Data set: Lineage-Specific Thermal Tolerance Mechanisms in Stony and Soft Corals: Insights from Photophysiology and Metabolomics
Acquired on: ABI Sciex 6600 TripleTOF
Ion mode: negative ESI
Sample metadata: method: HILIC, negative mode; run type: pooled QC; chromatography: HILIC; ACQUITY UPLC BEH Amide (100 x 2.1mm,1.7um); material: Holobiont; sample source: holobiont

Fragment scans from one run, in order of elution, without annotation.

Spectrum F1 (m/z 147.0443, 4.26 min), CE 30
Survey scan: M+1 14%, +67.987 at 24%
                  m/z    Relative intensity
              61.9896                  1.00

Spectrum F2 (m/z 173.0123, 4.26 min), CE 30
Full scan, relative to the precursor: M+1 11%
                  m/z    Relative intensity
             136.9373                  1.00

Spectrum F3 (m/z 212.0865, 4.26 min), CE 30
                  m/z    Relative intensity
              59.0151                  0.14
             124.0188                  0.14
             130.0868                  1.00
             161.9044                  0.24

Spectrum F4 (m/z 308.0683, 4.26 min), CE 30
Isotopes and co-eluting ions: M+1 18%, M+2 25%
                  m/z    Relative intensity
             130.0852                  0.30
             230.0370                  1.00

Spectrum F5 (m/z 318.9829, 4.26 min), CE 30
                  m/z    Relative intensity
              59.0140                  0.43
              61.9881                  0.09
             150.0426                  0.55
             158.9610                  0.71
             161.0167                  1.00
             216.9498                  0.50

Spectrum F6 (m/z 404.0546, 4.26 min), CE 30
                  m/z    Relative intensity
              59.0151                  0.22
              61.9909                  0.45
             225.1374                  0.65
             272.9595                  0.48
             300.9479                  1.00

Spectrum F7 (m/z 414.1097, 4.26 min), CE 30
                  m/z    Relative intensity
             130.0873                  0.21
             272.1021                  1.00

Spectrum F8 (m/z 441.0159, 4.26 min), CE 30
                  m/z    Relative intensity
             173.0083                  0.27
             216.9925                  0.23
             217.0052                  1.00

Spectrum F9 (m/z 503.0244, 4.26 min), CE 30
                  m/z    Relative intensity
              59.0178                  0.12
             217.0022                  1.00

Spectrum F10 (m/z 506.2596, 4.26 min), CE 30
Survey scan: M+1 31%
                  m/z    Relative intensity
             462.2421                  1.00

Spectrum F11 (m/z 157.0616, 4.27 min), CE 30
                  m/z    Relative intensity
              59.0130                  1.00

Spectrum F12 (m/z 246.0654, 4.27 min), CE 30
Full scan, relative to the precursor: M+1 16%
                  m/z    Relative intensity
              59.0172                  1.00

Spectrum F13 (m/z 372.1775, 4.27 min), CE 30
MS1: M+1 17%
                  m/z    Relative intensity
              74.0285                  0.29
              98.0252                  0.10
             130.0555                  0.28
             130.0891                  0.11
             140.1070                  0.29
             143.0768                  0.17
             143.0860                  0.23
             158.1171                  0.12
             187.0718                  1.00
             196.1140                  0.14
             202.1057                  0.49
             212.0729                  0.14
             212.0898                  0.28
             354.0895                  0.73

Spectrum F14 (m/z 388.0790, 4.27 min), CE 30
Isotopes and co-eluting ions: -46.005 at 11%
                  m/z    Relative intensity
             159.0157                  0.45
             212.0714                  0.17
             212.0800                  0.52
             217.0069                  0.87
             284.9753                  1.00
             286.9912                  0.40
             352.0473                  0.44

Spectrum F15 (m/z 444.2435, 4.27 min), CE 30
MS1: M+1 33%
                  m/z    Relative intensity
             301.0231                  0.06
             384.0207                  0.18
             414.2341                  1.00

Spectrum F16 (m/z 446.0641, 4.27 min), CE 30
                  m/z    Relative intensity
             130.0891                  0.14
             216.9965                  0.14
             288.0764                  1.00

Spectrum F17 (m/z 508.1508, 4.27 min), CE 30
                  m/z    Relative intensity
             113.0224                  0.07
             141.0128                  0.04
             141.0202                  0.15
             223.0673                  0.10
             241.0742                  1.00
             383.0849                  0.29

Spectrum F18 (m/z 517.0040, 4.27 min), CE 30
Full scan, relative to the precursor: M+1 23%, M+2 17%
                  m/z    Relative intensity
             217.0023                  1.00
             217.0125                  0.16
             374.9845                  0.36
             374.9940                  0.21
             454.9123                  0.08

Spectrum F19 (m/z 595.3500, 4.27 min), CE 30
                  m/z    Relative intensity
             412.2406                  0.08
             595.3461                  1.00

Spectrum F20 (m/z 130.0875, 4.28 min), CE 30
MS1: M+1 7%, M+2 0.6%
                  m/z    Relative intensity
             130.0899                  1.00

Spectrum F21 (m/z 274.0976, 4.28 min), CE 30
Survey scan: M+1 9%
                  m/z    Relative intensity
              61.9905                  0.13
             130.0875                  1.00
             131.0889                  0.05

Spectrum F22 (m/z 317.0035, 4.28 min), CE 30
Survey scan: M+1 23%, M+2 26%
                  m/z    Relative intensity
              59.0136                  1.00
             112.9907                  0.07
             115.0251                  0.28
             116.9296                  0.09
             141.0058                  0.06
             141.0108                  0.06
             159.0151                  0.96
             173.0074                  0.10
             174.9963                  0.26
             194.8999                  0.14
             201.0149                  0.07
             201.0279                  0.15
             212.9433                  0.13
             217.0036                  0.98
             218.2127                  0.10
             256.9921                  0.08
             280.9788                  0.43
             298.9789                  0.21

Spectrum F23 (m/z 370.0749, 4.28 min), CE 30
                  m/z    Relative intensity
              59.0161                  0.12
             130.0843                  0.49
             288.0744                  1.00
             288.0906                  0.18

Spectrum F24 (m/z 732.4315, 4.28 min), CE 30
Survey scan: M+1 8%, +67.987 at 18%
                  m/z    Relative intensity
             732.4084                  0.38
             732.4434                  1.00

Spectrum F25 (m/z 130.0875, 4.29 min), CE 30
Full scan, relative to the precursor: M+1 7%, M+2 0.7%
                  m/z    Relative intensity
             130.0899                  1.00

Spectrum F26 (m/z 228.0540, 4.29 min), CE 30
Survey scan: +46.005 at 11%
                  m/z    Relative intensity
              59.0156                  1.00
             130.0871                  0.74

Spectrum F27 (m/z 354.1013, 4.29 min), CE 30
                  m/z    Relative intensity
              61.9959                  0.50
             130.0855                  1.00
             272.0965                  0.66

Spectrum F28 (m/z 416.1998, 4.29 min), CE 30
                  m/z    Relative intensity
             130.0892                  0.30
             131.0914                  0.59
             274.1018                  0.86
             372.1911                  1.00

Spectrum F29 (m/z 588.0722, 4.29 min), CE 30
                  m/z    Relative intensity
             288.0837                  1.00
             430.1010                  0.92
             446.0549                  0.93

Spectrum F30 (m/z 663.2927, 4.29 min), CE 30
                  m/z    Relative intensity
             663.2864                  1.00

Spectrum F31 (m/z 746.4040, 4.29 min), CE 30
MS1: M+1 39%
                  m/z    Relative intensity
             405.2743                  0.12
             670.2225                  0.12
             746.3945                  1.00

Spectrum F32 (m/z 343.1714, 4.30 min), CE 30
                  m/z    Relative intensity
              59.0141                  0.48
             130.0878                  0.11
             157.0324                  0.15
             201.0264                  1.00
             283.1602                  0.03
             283.2726                  0.05

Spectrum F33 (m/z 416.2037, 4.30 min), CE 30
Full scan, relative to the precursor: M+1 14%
                  m/z    Relative intensity
              59.0134                  0.22
              61.9887                  0.09
             130.0485                  0.40
             130.0812                  0.13
             130.0908                  0.13
             203.0236                  0.25
             214.0754                  0.08
             272.0981                  1.00
             274.0618                  0.10
             274.0948                  0.76
             315.9677                  0.15
             372.1762                  0.67

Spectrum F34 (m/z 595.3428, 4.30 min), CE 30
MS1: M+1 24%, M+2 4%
                  m/z    Relative intensity
              59.0118                  0.01
             212.0914                  0.06
             412.2451                  0.02
             412.2616                  0.06
             595.3467                  1.00

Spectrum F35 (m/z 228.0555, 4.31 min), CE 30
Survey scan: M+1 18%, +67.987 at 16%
                  m/z    Relative intensity
              59.0135                  0.99
             130.0890                  1.00

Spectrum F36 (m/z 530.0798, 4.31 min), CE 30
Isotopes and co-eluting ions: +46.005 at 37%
                  m/z    Relative intensity
             252.0686                  0.72
             370.0594                  0.17
             398.9919                  0.91
             410.1194                  0.92
             485.2672                  0.60
             486.2710                  1.00
             500.2723                  0.20

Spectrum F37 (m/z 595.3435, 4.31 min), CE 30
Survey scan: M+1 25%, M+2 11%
                  m/z    Relative intensity
             412.2610                  0.10
             459.9638                  0.02
             551.2849                  0.07
             595.3481                  1.00

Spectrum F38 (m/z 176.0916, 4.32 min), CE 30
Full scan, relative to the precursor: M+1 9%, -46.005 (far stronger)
                  m/z    Relative intensity
              59.0141                  1.00

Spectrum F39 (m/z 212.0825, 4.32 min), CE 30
                  m/z    Relative intensity
              59.0123                  0.07
              59.0177                  0.10
              76.9695                  0.77
              94.9808                  0.73
             130.0860                  1.00

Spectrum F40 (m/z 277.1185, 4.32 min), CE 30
                  m/z    Relative intensity
              59.0127                  0.21
              74.0259                  0.96
             116.0323                  1.00
             176.9742                  0.74

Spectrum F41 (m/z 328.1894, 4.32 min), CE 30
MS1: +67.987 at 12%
                  m/z    Relative intensity
             127.0862                  0.56
             142.9652                  0.26
             226.0472                  0.33
             227.1326                  1.00

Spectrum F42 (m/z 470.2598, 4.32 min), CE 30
                  m/z    Relative intensity
             470.2641                  1.00
             470.3432                  0.44

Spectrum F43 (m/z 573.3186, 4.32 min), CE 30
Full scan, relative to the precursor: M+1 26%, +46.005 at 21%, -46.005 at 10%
                  m/z    Relative intensity
             200.1337                  0.10
             257.1672                  0.33
             442.2905                  1.00
             485.2766                  0.07
             529.2956                  0.16
             529.3052                  0.39
             543.3165                  0.08

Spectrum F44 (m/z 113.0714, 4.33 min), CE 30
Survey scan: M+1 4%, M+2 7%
                  m/z    Relative intensity
              41.0054                  1.00

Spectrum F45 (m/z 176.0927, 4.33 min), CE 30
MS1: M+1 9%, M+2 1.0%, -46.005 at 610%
                  m/z    Relative intensity
              59.0143                  1.00

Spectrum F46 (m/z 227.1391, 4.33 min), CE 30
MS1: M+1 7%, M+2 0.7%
                  m/z    Relative intensity
             130.0857                  1.00
             131.0855                  0.29
             131.0947                  0.29

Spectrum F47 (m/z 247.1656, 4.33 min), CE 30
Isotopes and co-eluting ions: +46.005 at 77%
                  m/z    Relative intensity
             130.0878                  1.00

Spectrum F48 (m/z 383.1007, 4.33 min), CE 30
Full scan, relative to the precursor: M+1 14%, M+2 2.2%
                  m/z    Relative intensity
             114.0556                  0.39
             130.0864                  0.21
             241.0710                  0.48
             266.1503                  1.00

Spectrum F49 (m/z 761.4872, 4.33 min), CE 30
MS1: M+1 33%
                  m/z    Relative intensity
              59.0142                  0.03
             176.0917                  1.00
             293.1731                  0.14

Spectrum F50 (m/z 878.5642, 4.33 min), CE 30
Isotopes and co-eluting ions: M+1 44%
                  m/z    Relative intensity
             176.0915                  1.00
             293.1709                  0.45
             410.2494                  0.08
             527.3283                  0.08

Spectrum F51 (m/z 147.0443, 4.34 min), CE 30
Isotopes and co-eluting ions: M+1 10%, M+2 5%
                  m/z    Relative intensity
              59.0129                  1.00

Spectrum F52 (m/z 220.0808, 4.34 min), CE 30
                  m/z    Relative intensity
              59.0145                  1.00

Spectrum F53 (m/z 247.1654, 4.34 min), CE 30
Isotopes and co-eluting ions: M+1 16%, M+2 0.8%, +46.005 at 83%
                  m/z    Relative intensity
             130.0879                  1.00

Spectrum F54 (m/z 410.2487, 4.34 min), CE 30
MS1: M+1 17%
                  m/z    Relative intensity
              59.0142                  1.00
             176.0919                  0.09
             221.1571                  0.05
             236.1089                  0.11

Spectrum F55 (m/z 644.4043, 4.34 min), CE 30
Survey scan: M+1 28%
                  m/z    Relative intensity
              59.0153                  0.08
             176.0912                  1.00

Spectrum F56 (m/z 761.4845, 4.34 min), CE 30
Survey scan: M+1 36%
                  m/z    Relative intensity
              59.0153                  0.05
             176.0925                  1.00
             293.1724                  0.16

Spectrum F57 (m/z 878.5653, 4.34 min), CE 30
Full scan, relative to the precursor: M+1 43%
                  m/z    Relative intensity
             176.0919                  1.00
             293.1712                  0.50
             410.2442                  0.07
             527.3255                  0.09

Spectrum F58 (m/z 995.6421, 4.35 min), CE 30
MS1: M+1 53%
                  m/z    Relative intensity
             176.0905                  0.98
             293.1718                  1.00
             410.2489                  0.16
             527.3241                  0.95
             527.3648                  0.06
             644.4101                  0.11

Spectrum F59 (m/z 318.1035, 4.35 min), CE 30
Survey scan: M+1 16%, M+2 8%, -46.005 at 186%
                  m/z    Relative intensity
              59.0140                  1.00
             157.0359                  0.27
             201.0233                  0.66

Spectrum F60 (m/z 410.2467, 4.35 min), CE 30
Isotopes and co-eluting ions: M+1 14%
                  m/z    Relative intensity
              59.0139                  1.00
             176.0910                  0.16
